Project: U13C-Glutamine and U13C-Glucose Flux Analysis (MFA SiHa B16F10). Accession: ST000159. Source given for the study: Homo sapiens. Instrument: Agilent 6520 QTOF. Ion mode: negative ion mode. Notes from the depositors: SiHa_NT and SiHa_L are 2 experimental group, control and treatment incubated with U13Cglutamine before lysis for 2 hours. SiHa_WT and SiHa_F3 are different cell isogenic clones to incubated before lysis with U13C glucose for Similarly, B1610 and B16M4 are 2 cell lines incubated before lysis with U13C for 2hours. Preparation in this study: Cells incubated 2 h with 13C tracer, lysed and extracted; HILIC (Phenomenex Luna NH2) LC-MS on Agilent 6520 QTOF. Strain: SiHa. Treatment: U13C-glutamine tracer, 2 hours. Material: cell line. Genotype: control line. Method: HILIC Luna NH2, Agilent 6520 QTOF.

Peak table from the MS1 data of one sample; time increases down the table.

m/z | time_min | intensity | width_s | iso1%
552.817 | 21.49 | 1.9e3 | 23 | -
150.942 | 21.49 | 1.6e3 | 6 | -
176.978 | 21.49 | 1.5e3 | 17 | -
141.016 | 21.49 | 9.5e2 | 15 | -
174.059 | 21.50 | 1.7e3 | 23 | -
441.873 | 21.50 | 1.2e3 | 21 | -
656.789 | 21.50 | 9.5e2 | 16 | -
458.829 | 21.52 | 1.4e3 | 32 | -
271.099 | 21.52 | 9.3e2 | 16 | -
344.041 | 21.54 | 1.4e3 | 10 | -
248.978 | 21.54 | 1.3e3 | 6 | -
597.895 | 21.54 | 1.2e3 | 14 | 39
492.801 | 21.54 | 1.0e3 | 21 | -
543.960 | 21.55 | 3.1e3 | 16 | 23
371.870 | 21.55 | 2.7e3 | 65 | -
311.910 | 21.55 | 2.5e3 | 12 | -
188.910 | 21.55 | 2.3e3 | 11 | -
413.849 | 21.55 | 1.8e3 | 7 | -
457.832 | 21.55 | 1.7e3 | 25 | -
330.856 | 21.55 | 1.7e3 | 12 | -
249.027 | 21.55 | 1.3e3 | 11 | -
339.901 | 21.55 | 1.1e3 | 9 | -
177.902 | 21.55 | 1.0e3 | 5 | -
559.943 | 21.57 | 3.0e3 | 16 | 24
212.919 | 21.57 | 2.9e3 | 6 | -
174.068 | 21.57 | 1.5e3 | 11 | -
432.839 | 21.57 | 1.4e3 | 12 | -
475.310 | 21.57 | 1.2e3 | 12 | -
426.030 | 21.57 | 1.2e3 | 11 | -
198.963 | 21.57 | 1.1e3 | 12 | -
447.282 | 21.57 | 1.1e3 | 10 | -
220.897 | 21.57 | 1.0e3 | 10 | -
271.480 | 21.57 | 1.0e3 | 12 | -
175.964 | 21.57 | 1.0e3 | 9 | -
463.994 | 21.59 | 2.0e3 | 20 | -
233.052 | 21.59 | 1.5e3 | 9 | -
399.872 | 21.59 | 1.4e3 | 12 | -
214.923 | 21.60 | 3.0e3 | 11 | -
490.801 | 21.60 | 2.5e3 | 63 | -
552.823 | 21.60 | 2.5e3 | 12 | -
